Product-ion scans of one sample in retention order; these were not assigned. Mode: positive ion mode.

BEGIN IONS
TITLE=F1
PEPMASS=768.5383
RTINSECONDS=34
376.259 100
393.286 69
751.511 13
768.536 16
END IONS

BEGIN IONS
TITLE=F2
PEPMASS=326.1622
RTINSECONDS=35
57.075 7
88.075 2
105.073 3
179.097 15
207.107 3
225.105 5
242.100 11
242.173 6
243.093 14
248.154 2
266.135 5
266.152 3
291.200 14
308.232 5
309.205 13
309.245 14
326.163 100
END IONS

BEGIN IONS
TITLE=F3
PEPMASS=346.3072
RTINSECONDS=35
58.068 2
59.062 19
59.073 4
83.053 4
91.054 8
98.985 15
151.107 2
153.091 2
174.992 7
176.990 3
193.167 3
251.001 6
252.996 4
254.252 15
269.220 3
275.192 2
277.210 2
286.235 3
293.207 6
302.190 2
312.140 2
328.175 3
329.005 9
329.023 4
329.087 5
329.162 13
329.225 3
346.311 100
END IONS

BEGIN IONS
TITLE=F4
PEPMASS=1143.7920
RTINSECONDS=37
376.260 53
393.287 100
751.512 28
768.538 74
1143.791 17
END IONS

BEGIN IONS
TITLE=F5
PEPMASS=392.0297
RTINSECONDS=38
77.045 8
100.112 6
100.121 9
113.062 13
116.970 13
147.114 11
149.022 56
195.036 6
198.108 17
198.128 13
222.113 9
253.119 5
271.943 86
332.149 17
332.168 11
356.260 11
357.221 6
357.251 11
374.236 12
374.279 12
376.236 18
376.264 100
END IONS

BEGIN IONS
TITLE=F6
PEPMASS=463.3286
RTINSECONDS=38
88.076 12
376.260 100
463.328 91
END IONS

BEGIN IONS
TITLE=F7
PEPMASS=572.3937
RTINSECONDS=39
116.968 30
117.966 6
134.981 11
157.176 12
186.220 13
195.034 100
195.054 15
196.039 79
196.058 20
197.040 7
302.163 8
377.253 9
414.196 10
512.250 5
555.216 17
555.410 11
END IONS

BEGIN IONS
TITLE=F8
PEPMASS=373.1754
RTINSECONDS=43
59.063 100
357.215 37
373.177 43
END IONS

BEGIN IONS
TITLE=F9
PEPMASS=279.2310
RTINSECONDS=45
67.056 8
81.071 7
95.087 5
98.976 100
149.024 29
158.997 73
159.032 37
173.050 5
177.008 8
177.044 5
201.046 47
219.018 8
219.053 20
219.092 7
261.217 4
279.233 40
END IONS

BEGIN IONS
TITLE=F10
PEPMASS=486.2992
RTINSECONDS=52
55.056 2
99.051 1
100.112 21
111.088 2
260.013 1
292.275 6
319.234 2
331.132 8
343.231 2
387.186 10
424.120 3
468.325 3
486.293 100
END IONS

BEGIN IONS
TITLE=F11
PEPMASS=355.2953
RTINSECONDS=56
59.062 100
163.082 4
319.228 15
337.227 18
355.291 65
END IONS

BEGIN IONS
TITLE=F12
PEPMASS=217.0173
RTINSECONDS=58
55.073 1
59.067 1
69.073 2
83.053 2
98.977 11
107.052 2
118.087 4
132.075 2
133.065 3
155.067 1
155.083 1
157.013 5
158.010 5
175.147 2
176.023 5
217.017 100
END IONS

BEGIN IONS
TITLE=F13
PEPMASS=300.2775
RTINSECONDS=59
55.057 1
58.068 25
133.086 1
134.069 1
140.144 23
180.977 2
209.152 9
235.166 10
236.172 1
240.135 3
247.247 1
259.064 2
259.166 1
263.733 5
265.215 1
275.199 3
282.253 3
283.175 4
283.228 1
300.278 100
END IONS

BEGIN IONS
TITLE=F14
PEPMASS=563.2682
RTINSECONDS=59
59.063 8
129.066 1
163.073 1
184.075 3
184.090 1
195.037 11
369.244 2
418.060 1
443.033 1
443.141 3
443.299 1
485.203 1
503.145 5
503.214 11
503.297 1
504.168 4
519.144 2
527.208 2
545.336 2
563.269 100
END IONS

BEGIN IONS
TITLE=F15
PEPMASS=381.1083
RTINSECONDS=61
59.062 8
61.078 1
98.977 1
107.052 1
116.975 1
124.973 3
154.930 4
172.940 5
172.961 2
195.031 2
200.973 8
239.132 1
240.978 6
258.995 1
260.962 17
260.983 4
276.981 2
299.153 7
320.998 7
321.136 16
321.237 10
339.155 3
364.162 2
381.112 100
END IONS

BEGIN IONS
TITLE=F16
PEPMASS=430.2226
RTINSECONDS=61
70.066 4
88.076 100
315.183 8
377.267 6
430.221 73
END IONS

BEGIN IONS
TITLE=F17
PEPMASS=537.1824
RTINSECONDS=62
116.968 14
195.037 100
537.182 11
END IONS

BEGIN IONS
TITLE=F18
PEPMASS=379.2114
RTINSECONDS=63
55.059 5
59.062 41
98.060 7
100.117 7
101.120 4
119.088 5
149.021 36
168.085 6
172.943 15
173.097 6
195.030 9
195.043 6
196.947 22
201.067 6
202.046 6
214.953 100
256.965 7
258.956 9
258.975 18
275.006 7
276.983 11
278.035 11
279.095 31
280.093 65
321.232 8
337.206 16
343.218 4
379.213 9
END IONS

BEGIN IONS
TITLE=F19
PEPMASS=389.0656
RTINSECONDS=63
116.968 29
134.978 4
195.036 100
371.055 22
389.066 7
END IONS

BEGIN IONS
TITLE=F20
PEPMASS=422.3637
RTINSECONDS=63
59.065 5
69.072 4
83.089 8
100.113 100
100.896 7
116.970 8
149.020 5
149.029 6
162.110 4
195.033 14
241.989 5
302.008 6
327.259 9
338.034 9
344.190 28
362.125 51
362.216 10
377.260 74
377.277 19
405.283 20
405.357 7
END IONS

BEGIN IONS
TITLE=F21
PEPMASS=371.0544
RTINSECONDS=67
59.062 100
116.967 58
118.985 12
134.978 8
193.103 8
195.035 78
232.988 17
268.263 34
270.140 9
293.195 6
328.997 8
329.015 7
353.040 14
353.247 15
371.051 95
END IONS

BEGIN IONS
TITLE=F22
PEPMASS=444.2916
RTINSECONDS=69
89.061 5
121.065 12
133.085 11
165.091 12
177.112 4
209.117 7
233.189 9
277.215 12
315.180 75
427.306 100
END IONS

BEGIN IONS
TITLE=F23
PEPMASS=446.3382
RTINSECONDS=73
121.064 4
122.069 4
133.084 5
165.091 6
166.092 3
167.097 3
177.119 4
210.120 4
235.201 5
278.219 3
279.224 7
315.179 4
316.184 30
317.186 37
429.313 76
446.338 100
END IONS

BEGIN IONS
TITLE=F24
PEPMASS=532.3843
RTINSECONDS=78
124.998 2
133.086 3
165.091 2
184.073 45
233.189 4
277.216 6
321.242 2
403.234 9
514.329 3
515.358 29
532.377 100
END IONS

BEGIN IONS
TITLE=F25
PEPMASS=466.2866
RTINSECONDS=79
116.968 16
195.037 100
254.245 5
272.254 9
466.288 29
END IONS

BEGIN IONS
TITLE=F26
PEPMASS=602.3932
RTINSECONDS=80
184.074 48
291.163 4
479.187 8
481.207 4
544.341 100
602.399 12
END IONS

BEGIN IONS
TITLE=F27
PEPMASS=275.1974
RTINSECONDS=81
57.078 5
60.048 5
67.058 3
70.070 4
98.981 2
113.952 17
131.959 2
145.062 4
154.978 37
159.119 4
173.973 5
197.094 4
217.019 30
227.256 5
227.272 7
239.256 13
256.965 26
257.265 51
258.073 5
275.195 100
END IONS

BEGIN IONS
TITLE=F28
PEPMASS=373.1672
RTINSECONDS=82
58.077 1
59.064 5
79.052 3
88.074 1
98.978 2
109.103 1
116.971 2
133.099 1
212.204 2
271.160 3
291.163 10
313.165 1
313.262 5
315.135 3
328.082 1
355.268 10
355.340 4
356.091 1
356.109 9
373.167 100
END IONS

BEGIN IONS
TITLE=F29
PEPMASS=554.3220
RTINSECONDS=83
146.984 6
349.274 4
365.299 4
371.109 2
371.256 6
413.270 10
495.252 45
496.340 2
537.336 2
554.323 100
END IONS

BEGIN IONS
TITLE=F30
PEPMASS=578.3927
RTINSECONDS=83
184.074 38
195.038 5
479.203 5
502.321 6
520.343 100
540.244 5
END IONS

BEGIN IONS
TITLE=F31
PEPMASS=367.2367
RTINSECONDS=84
59.062 9
91.053 15
92.058 6
123.113 3
131.086 5
145.085 3
147.105 5
173.077 5
176.105 12
176.144 53
190.086 43
195.031 3
203.130 7
238.253 11
239.257 18
263.017 6
265.153 3
275.231 4
276.187 4
285.180 3
294.186 24
307.138 4
309.044 5
322.176 15
331.319 58
350.268 7
367.242 100
END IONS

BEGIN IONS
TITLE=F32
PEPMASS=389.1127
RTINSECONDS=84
116.968 31
195.036 100
371.054 17
END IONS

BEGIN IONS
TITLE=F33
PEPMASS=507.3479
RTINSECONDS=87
142.162 6
172.170 4
195.037 11
267.165 14
285.170 6
313.321 100
327.178 5
387.211 5
507.355 14
END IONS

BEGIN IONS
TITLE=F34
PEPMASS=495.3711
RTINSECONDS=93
59.059 4
86.101 6
184.072 39
184.084 5
185.078 18
185.096 5
195.035 33
196.032 6
217.017 100
267.166 99
285.176 37
301.069 18
317.182 19
349.030 5
375.140 11
375.220 10
435.133 14
435.153 5
442.368 17
478.318 13
END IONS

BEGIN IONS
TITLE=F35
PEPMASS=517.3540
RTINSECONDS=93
59.064 6
136.935 5
217.017 15
239.000 45
317.173 10
317.196 14
323.194 100
376.289 16
418.161 5
457.204 36
457.365 9
458.243 11
476.167 20
517.351 80
END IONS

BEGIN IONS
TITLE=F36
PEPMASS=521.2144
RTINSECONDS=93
104.106 7
148.892 8
184.074 100
185.078 16
195.034 24
232.983 34
250.992 26
461.146 4
461.190 100
479.195 22
479.228 4
503.328 6
503.360 5
521.216 10
END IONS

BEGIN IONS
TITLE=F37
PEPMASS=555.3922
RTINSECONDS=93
184.074 71
185.079 15
267.164 100
285.175 28
327.188 14
361.249 7
475.176 13
495.123 20
495.251 11
495.373 60
496.244 5
496.334 8
497.281 42
497.343 85
555.398 54
END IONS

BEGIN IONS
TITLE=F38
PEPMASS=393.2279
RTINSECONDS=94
113.056 5
149.024 15
292.201 5
302.183 7
376.259 100
393.229 9
END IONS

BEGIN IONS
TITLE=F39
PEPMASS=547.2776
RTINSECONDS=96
124.999 4
184.073 100
185.077 24
293.178 6
487.209 9
529.350 8
END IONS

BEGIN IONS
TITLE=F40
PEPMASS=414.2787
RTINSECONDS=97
100.113 30
121.064 6
165.092 5
271.154 28
293.180 37
294.183 100
311.188 5
312.195 14
354.205 21
397.294 30
414.279 11
END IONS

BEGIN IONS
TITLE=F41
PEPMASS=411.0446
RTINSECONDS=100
217.018 100
293.180 13
411.047 20
END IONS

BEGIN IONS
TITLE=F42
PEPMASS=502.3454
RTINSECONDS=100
104.106 5
161.022 3
217.023 3
313.273 7
339.296 4
361.262 2
361.280 10
399.249 7
405.357 4
443.278 46
459.243 3
485.345 7
502.349 100
END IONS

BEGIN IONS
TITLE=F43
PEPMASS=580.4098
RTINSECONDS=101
184.074 53
504.346 5
522.356 100
580.410 13
END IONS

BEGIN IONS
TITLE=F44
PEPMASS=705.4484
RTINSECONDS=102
184.074 6
339.290 5
540.816 8
541.328 100
585.165 4
645.372 79
705.438 9
END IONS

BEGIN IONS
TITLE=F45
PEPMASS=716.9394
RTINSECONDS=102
184.072 43
485.257 7
486.259 6
504.348 7
522.355 100
523.362 47
544.334 31
545.338 7
552.315 6
552.826 6
716.941 39
END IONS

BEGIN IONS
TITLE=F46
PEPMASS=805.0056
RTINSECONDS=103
184.071 12
295.185 5
339.291 6
485.263 27
522.360 20
544.339 100
545.339 10
546.356 17
END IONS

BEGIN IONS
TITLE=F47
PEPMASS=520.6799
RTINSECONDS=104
104.108 10
124.999 5
184.074 34
313.277 4
459.246 5
460.254 22
461.256 100
502.332 5
END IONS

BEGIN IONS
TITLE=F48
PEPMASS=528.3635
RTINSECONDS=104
104.107 1
131.008 2
240.098 2
339.290 16
345.297 5
387.291 17
469.293 24
478.330 2
485.257 1
498.791 2
528.364 100
END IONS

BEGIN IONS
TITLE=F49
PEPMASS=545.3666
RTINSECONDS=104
146.981 26
339.289 10
340.294 33
485.263 16
486.269 100
END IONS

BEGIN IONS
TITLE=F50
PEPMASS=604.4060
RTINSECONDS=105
184.073 38
339.295 5
485.264 13
544.337 54
546.354 100
END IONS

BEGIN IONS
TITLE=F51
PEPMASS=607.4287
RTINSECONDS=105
293.180 100
311.188 15
353.200 8
487.209 17
547.404 76
END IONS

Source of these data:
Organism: Homo sapiens
Method: positive mode QTOF
Strain: HepG2
Material: cultured liver cells
Dataset: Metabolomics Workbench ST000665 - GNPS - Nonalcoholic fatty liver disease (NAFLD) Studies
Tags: Metabolomics Workbench, ST000665, MS analysis
